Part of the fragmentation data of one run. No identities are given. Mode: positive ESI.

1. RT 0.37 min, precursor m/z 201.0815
strong (>30%): 97.0602 113.0172 129.9518 139.0464 142.9763 155.0228 155.0453 155.0649 157.0463 159.0089 164.0586 165.0133 182.0484 184.0084 185.0438 185.1115 187.0933 192.0830 199.1027 199.1498 199.1740 201.0809

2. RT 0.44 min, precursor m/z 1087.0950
strong (>30%): 122.9720 922.0190
medium (5-30%): 166.0809 375.1079 383.0957 523.9839 638.2509 676.9807 677.9635 678.9911 722.4299 746.4012 747.0646 774.5197 789.9879 790.1215 794.9731 841.3950 882.3349 921.8047 923.0331 956.0798

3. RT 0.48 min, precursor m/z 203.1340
strong (>30%): 100.9871 114.0477 129.0504 152.0170 160.9609 162.1092 173.1197 182.0429 185.0843 186.0793 188.0707 201.0160
medium (5-30%): 126.9228 139.0439

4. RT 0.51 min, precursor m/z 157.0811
strong (>30%): 111.0678 129.0509 132.0747 157.0791
medium (5-30%): 106.9855 110.0714 112.0797 113.0700 114.9272 117.0921 119.8909 128.9464 138.0297 141.0458 141.9572 155.0252

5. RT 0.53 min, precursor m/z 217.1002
strong (>30%): 130.9837 174.9863 181.0480 181.1551 206.9934 217.1012
medium (5-30%): 177.9472 207.0478

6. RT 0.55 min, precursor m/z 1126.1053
strong (>30%): 205.0998 922.0134
medium (5-30%): 96.0178 146.0551 159.0880 176.1000 187.9979 188.0703 206.0963 227.0767 335.1463 384.8913 420.7904 525.1916 624.8281 772.9529 784.8940 821.9398 923.0154 930.3730 963.0948 987.3688

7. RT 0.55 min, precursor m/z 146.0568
strong (>30%): 99.0802 118.0600 128.9599 146.0535
medium (5-30%): 103.9524 117.0511 129.0480 129.1113 130.0015 130.0848 144.0776

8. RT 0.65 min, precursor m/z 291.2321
strong (>30%): 160.1304
medium (5-30%): 112.1113 113.0361 136.8305 138.8304 140.1066 142.1208 149.1548 158.9875 160.0054 161.1395 225.0332 245.1427 249.1535 273.2106 289.1302 289.2109

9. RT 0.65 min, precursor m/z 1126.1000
strong (>30%): 146.0554 159.0904 188.0665 188.0880 189.0801 203.0498 205.0935 252.1340 901.2988 922.0107 964.7450
medium (5-30%): 144.0777 206.0897 206.1097 209.1176 243.0534 297.1399 310.1887 445.8085 453.9507 852.0676 943.9902

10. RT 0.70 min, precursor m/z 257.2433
strong (>30%): 98.9713 103.0697 141.0977 177.0061 185.1249 185.1520 199.0907 237.2310 257.2467
medium (5-30%): 111.9449 131.0019 141.9880 153.1207 154.1295 155.1466 158.1104 171.1470 187.9243 216.1166 219.2082 239.1537 255.2308

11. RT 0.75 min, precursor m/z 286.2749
strong (>30%): 115.0295 116.9887 131.0019 144.9461 179.1039 206.2553 208.1431 220.9884 225.1376 229.0964 229.1205 234.9742 240.0562 242.9478 243.2208 244.9339 266.7493 269.1469 269.2448
medium (5-30%): 190.8079

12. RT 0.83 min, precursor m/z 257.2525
strong (>30%): 133.9084 150.0554 187.1340 187.1585 211.0156 216.0172 219.0138 219.2053 223.1029 224.0968 226.9899 237.1790 237.2188 239.1476 239.2338 241.0625
medium (5-30%): 187.2402

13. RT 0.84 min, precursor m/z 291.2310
strong (>30%): 160.1310 161.1301 175.0075 214.9275 226.8700 249.0185 263.0183
medium (5-30%): 132.0564 156.9939 161.0569 221.9511 250.9694 273.0988 273.2209 274.0797 274.2247 276.1328 277.1059 289.2092 291.2315

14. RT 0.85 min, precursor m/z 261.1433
strong (>30%): 125.0842 130.0492 132.0952 198.1202 233.1657 259.1146 261.1422
medium (5-30%): 205.0995 241.9624 244.1217

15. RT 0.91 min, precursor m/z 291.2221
strong (>30%): 160.1306
medium (5-30%): 77.0745 111.0455 112.0713 139.0322 160.1565 161.1340 212.9714 220.0960 225.1975 273.2145 274.2214 289.1128 289.1568 289.2042

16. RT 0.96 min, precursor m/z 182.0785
strong (>30%): 123.1113 124.0449 139.9585 141.9536 142.9597 143.9537 145.9471 147.0045 149.0383 152.9583
medium (5-30%): 112.8925 162.9162

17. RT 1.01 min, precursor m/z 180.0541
strong (>30%): 106.9361 124.0448 141.9612 159.9627 160.9180

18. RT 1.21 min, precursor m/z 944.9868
strong (>30%): 265.1108 363.7599 572.9884 597.3604 616.7766 621.8380 747.0002 750.4744 788.0149 813.9843 823.6821 859.7651
medium (5-30%): 647.7234 771.1487

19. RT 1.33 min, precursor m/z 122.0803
strong (>30%): 93.7421 95.7860 105.0674

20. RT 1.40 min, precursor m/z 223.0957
strong (>30%): 141.9477 155.0723 174.9812 175.0180 180.0560 199.0739 205.0255
medium (5-30%): 163.0735

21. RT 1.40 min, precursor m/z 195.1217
strong (>30%): 93.0536 123.0405 124.9063 125.0531 133.0807 150.9906 174.9917 195.1178
medium (5-30%): 136.0657 154.9781

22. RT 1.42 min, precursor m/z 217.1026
strong (>30%): 174.9906 183.0943 197.1188 217.1021
medium (5-30%): 100.9891 137.0238 158.0805 158.9599 174.0219 176.9797 193.0017 197.9943 199.0948 199.1245 199.9479 200.0945 206.0183 215.0910 215.1319 215.1727 215.1961 215.2574

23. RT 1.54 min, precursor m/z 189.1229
strong (>30%): 100.9311 125.9784 144.8336 144.9544 144.9869 148.9507 149.0139 149.9604 169.0797 170.9740
weak (<5%): 186.1566

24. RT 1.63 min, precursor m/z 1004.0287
strong (>30%): 868.9090 943.7642 943.9865
medium (5-30%): 337.0838 446.8470 459.9361 462.9926 550.7943 575.9547 593.0922 650.8871 716.5317 761.9990 841.8745 852.8230 857.8282 878.0665 892.0088 944.9974 1001.0171
weak (<5%): 435.0628

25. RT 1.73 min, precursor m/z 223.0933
strong (>30%): 76.0003 101.0231 124.0004 130.9655 141.9537 144.9893 173.1852 174.9838 182.9570 182.9758 207.0451
medium (5-30%): 168.9607

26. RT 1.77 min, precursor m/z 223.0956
strong (>30%): 143.0859 223.0919
medium (5-30%): 109.0914 113.1210 182.9626 186.9111 207.1341 211.0361 215.8770 221.0805

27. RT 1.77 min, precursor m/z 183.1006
strong (>30%): 141.9562 155.0650 183.0977
medium (5-30%): 119.0753 137.0659 142.9534 163.0686

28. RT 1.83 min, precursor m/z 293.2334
strong (>30%): 119.0492 120.0872 123.0378 160.1292 161.1328 166.0808 216.8517 223.9957 232.0976 233.1356 276.1231
medium (5-30%): 100.0713 102.0861 116.9565 127.0305 128.8923 161.0582 202.1351 237.2221 273.2179 278.0942 291.0824

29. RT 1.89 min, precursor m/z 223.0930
strong (>30%): 138.9104 141.9515 142.0143 162.1170 179.0988 180.1257 181.0858 183.1268 205.0827 223.0915
medium (5-30%): 124.0072 128.0982 143.9012 147.1155 160.0257 186.9955 202.0220 213.0240 221.1131

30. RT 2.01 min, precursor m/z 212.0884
strong (>30%): 79.0704 100.0733 125.8690 128.9826 131.9216 142.9739 151.0371 183.0082 191.0116 195.0650 197.1161 212.0845
medium (5-30%): 97.9622 167.8683 193.0524 195.1234

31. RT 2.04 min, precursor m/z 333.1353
strong (>30%): 99.0385 137.0567 167.0677 197.0742 213.1201 239.0616 267.0423 271.1097 272.1002 289.7766 292.9221 308.0338 314.9105 315.1189 331.0788
medium (5-30%): 213.0849 229.1510 283.0912 292.1596 292.8880 294.3100

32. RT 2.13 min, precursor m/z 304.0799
strong (>30%): 95.0473 122.0316 137.0557 150.0605 157.1312 185.0466 198.0617 202.0530 220.0076 245.1648 273.1153 282.0040 287.1976
medium (5-30%): 84.9541 152.0662 213.0936 215.8390 223.0585 245.0745 267.1561 302.1240 302.1801

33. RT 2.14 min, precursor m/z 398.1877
strong (>30%): 113.0934 121.0575 167.0672 221.1189 248.7425 259.0541 275.0957 308.0093 320.1731 323.1533 337.1024 363.1263
medium (5-30%): 140.1822 261.8450 287.1032 352.7464 396.1945

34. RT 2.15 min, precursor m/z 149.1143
strong (>30%): 110.0037 128.9849 129.1107 135.1018 147.0624 147.1324
medium (5-30%): 130.0063

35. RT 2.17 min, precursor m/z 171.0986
strong (>30%): 119.0493 120.9087 125.0933 132.0017 135.0741 142.0641 143.0621
medium (5-30%): 114.1456 152.8895

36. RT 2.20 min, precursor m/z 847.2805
strong (>30%): 137.0520 164.9215 291.0827 393.0560 410.1963 496.2377 501.1515 502.1651 505.1525
medium (5-30%): 108.0525 372.9805 403.1452 404.4409 424.8960 459.0156 537.2329 667.8896 682.9916 685.3079 781.0262 782.0944 807.9957

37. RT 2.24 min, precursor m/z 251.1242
strong (>30%): 251.1248
medium (5-30%): 98.9774 99.9857 103.8613 139.0347 153.0642 187.0716 192.0832 201.1263 207.0224 216.0876 223.0824 232.0794 237.0536 238.0443 243.1499 249.0911
weak (<5%): 75.8928 134.9477 161.1252 218.1902

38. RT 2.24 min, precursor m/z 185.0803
strong (>30%): 92.0046 97.9682 113.9628 125.0575 127.0373 127.0777 132.0840 139.0347 140.9916 141.0530 141.9550 143.9943 153.0543 154.0333 159.9678 169.0818 170.0517 183.0891 185.0781
medium (5-30%): 140.9349 149.0505 169.9946

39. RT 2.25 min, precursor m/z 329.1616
strong (>30%): 91.0583 100.0315 133.0820 149.0918 167.0726 211.1373 213.1576 215.1087 238.9786 273.0070 274.0702 285.2752 286.2745 300.1391 309.1245 312.2078 327.1114 327.1689 327.2014
medium (5-30%): 188.9901 273.8791 311.1292

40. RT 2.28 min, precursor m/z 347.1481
strong (>30%): 153.0518 185.0794
medium (5-30%): 110.0329 126.0589 139.0370 154.0579 158.0206 186.0826 197.0967 205.1026 214.1232 235.2004 239.0907 242.1021 243.1561 251.0987 257.1072 276.1100 282.1946 293.1079 306.9660 311.1151

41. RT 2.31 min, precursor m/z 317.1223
strong (>30%): 97.0249 125.0576 127.0821 133.0261 135.0394 151.0347 163.0406 167.0288 176.0464 194.0517 195.0553 197.0826 209.0793 222.0521 223.0972 225.0752 235.0865 251.1031 263.0911 268.0937 281.1011 282.1310

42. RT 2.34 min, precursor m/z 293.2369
strong (>30%): 160.1297 274.0702
medium (5-30%): 124.1136 142.1187 161.1329 163.0102 165.0544 180.0750 184.0950 186.0849 206.0529 207.0682 219.1585 220.1140 229.1059 235.1059 257.1232 273.0104 274.2258 291.0112 291.0757 291.1301

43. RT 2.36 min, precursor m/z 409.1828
strong (>30%): 145.0493 265.1173 321.1210 392.8820 409.1825
medium (5-30%): 123.0384 131.8234 161.0570 223.1983 230.1221 237.1087 241.8483 278.1573 329.1011 332.1806 340.2300 346.0619 347.2958 376.9995 389.1515 406.1993 406.7731

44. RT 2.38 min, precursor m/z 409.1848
strong (>30%): 337.6871 409.1827
medium (5-30%): 123.0406 161.0569 164.9162 194.0352 261.1916 268.0773 279.2369 302.9969 316.8770 327.2623 342.9885 344.0840 348.9219 359.1779 369.1388 374.1415 384.2322 389.3672 390.3810 391.3056

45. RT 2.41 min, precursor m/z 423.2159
strong (>30%): 423.2187
medium (5-30%): 112.0819 184.0678 202.1011 204.1091 206.9879 214.1261 235.0965 282.0407 283.1145 291.0721 313.1929 336.2296 337.1608 344.0471 348.2568 350.6787 353.1613 380.2016 403.2525 404.2682 417.0762

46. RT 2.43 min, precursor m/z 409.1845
strong (>30%): 409.1796
medium (5-30%): 139.0394 180.8876 197.2224 207.0538 234.0847 250.0782 258.1293 268.0807 279.1539 289.9800 302.9763 304.1101 307.0043 355.0789 360.0914 360.1367 369.2193 373.0992 404.1044 407.1826 407.2669

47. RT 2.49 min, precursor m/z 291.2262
strong (>30%): 99.0982 125.8914 140.1068 159.0730 160.1331 160.1969 163.9159 172.0636 175.1208 181.1474 211.0938 245.0682 245.1804 246.1005 257.0944 265.1238 267.0065 271.1458 272.0805 273.2146 289.1435 289.2146

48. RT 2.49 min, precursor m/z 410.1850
strong (>30%): 109.0207 117.0642 120.0480 124.0361 190.0695 231.0800 243.0350 271.0016 271.9755 278.1555 295.1470 315.1083 320.0057 326.1618 366.1474 369.1313 386.2479 393.1818 395.1969 406.2434 408.1285 408.2032

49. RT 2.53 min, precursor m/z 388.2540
strong (>30%): 93.0651 137.0937 143.1167 371.2290 386.0656
medium (5-30%): 133.0853 167.0699 177.1094 255.2690 274.1259 283.1705 283.2015 302.8652 303.0904 306.0668 330.0221 347.2992 355.0710 355.1385 365.1882 367.1379 373.1451

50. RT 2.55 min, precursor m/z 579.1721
strong (>30%): 196.0921 221.0361 246.1161 339.1323 383.0942 525.4160 549.6605 577.2073 579.1649
medium (5-30%): 139.0370 229.0516 233.1205 238.0658 275.0396 336.2188 337.1280 343.1360 364.2155 392.7361 399.1629 467.1905 576.2753

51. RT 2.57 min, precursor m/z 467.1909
strong (>30%): 467.1903
medium (5-30%): 154.9709 161.1279 189.0148 210.1149 267.0815 267.1563 284.1806 291.2048 303.0042 308.1598 318.0971 332.9429 345.7549 349.8262 356.0135 363.9842 365.0442 374.0726 418.1584 451.1701 465.2228

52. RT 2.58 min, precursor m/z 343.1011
strong (>30%): 141.1595 141.8341 163.0738 165.0160 181.0434 225.0963 228.0559 233.1145 241.0938 281.1379 281.1660 293.0586 294.1668 323.0963 327.1259 328.1850 329.1638 335.1944 341.1259 341.1396 341.1863 343.1005

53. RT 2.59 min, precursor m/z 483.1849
strong (>30%): 483.1834
medium (5-30%): 110.0704 123.0384 137.0561 143.0596 144.1686 163.0482 200.0917 233.0869 237.0933 271.0970 297.1058 302.1004 308.0930 315.1188 330.1849 342.1266 359.1402 423.2070 439.4908 462.8431 480.9601

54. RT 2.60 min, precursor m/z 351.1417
strong (>30%): 351.1385
medium (5-30%): 88.9549 107.0431 123.1002 128.9736 163.0482 182.0860 184.0570 211.8549 226.9990 254.1194 266.1032 286.3315 289.0960 291.0857 301.2501 312.1513 313.1225 333.3094 343.1064 349.1450 349.2001

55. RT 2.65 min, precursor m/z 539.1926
strong (>30%): 130.0493 173.9980 181.0481 209.0630 237.0595 247.1411 254.1162 260.0414 266.1453 267.1592 275.1318 283.1680 297.1630 302.2802 341.1334 418.1660 480.4888 483.1797 497.3590 498.4647 509.9982 536.2130

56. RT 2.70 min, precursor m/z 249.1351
strong (>30%): 105.0648 107.0453 141.0672 150.9101 155.0601 157.0838 161.0950 168.0567 175.0946 177.0964 185.1089 187.0717 195.1069 206.1043 213.1140 218.0903 221.1190 225.0694 230.0044 233.1175 246.9943 247.1204

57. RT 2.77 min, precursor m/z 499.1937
strong (>30%): 499.1942
medium (5-30%): 137.0543 139.0559 151.0348 153.0148 181.0455 185.0777 189.0640 205.0799 227.1492 239.0402 255.1326 267.1675 269.1115 281.1259 303.1185 304.1206 315.0696 376.0806 465.2227 496.1931 497.1829

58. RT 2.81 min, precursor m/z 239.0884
strong (>30%): 239.0865
medium (5-30%): 122.0361 129.0708 145.0517 146.0698 151.1179 154.0901 161.0570 165.0875 166.0580 170.9664 173.1303 177.0504 182.1049 193.1244 198.9618 219.0992 221.0450 221.0746 223.0467 237.1076 237.1398

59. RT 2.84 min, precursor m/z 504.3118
strong (>30%): 110.0663 161.0519 172.1575 204.0892 220.1227 256.0392 266.1454 267.1723 271.1424 286.0891 293.1605 329.1443 333.0334 354.1569 368.2104 410.1715 413.2504 415.2615 435.7234 446.1661 501.2680 501.5532

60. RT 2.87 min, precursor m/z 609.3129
strong (>30%): 607.2344 609.3042
medium (5-30%): 167.0726 181.0478 233.0779 307.2066 323.1497 325.1921 349.1674 356.2010 359.1705 365.1276 369.1352 422.7079 423.1703 439.0656 441.2031 470.1286 532.1337 580.7747 605.9957 606.6327

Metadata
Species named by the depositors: Homo sapiens
Mass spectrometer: maXis
Preparation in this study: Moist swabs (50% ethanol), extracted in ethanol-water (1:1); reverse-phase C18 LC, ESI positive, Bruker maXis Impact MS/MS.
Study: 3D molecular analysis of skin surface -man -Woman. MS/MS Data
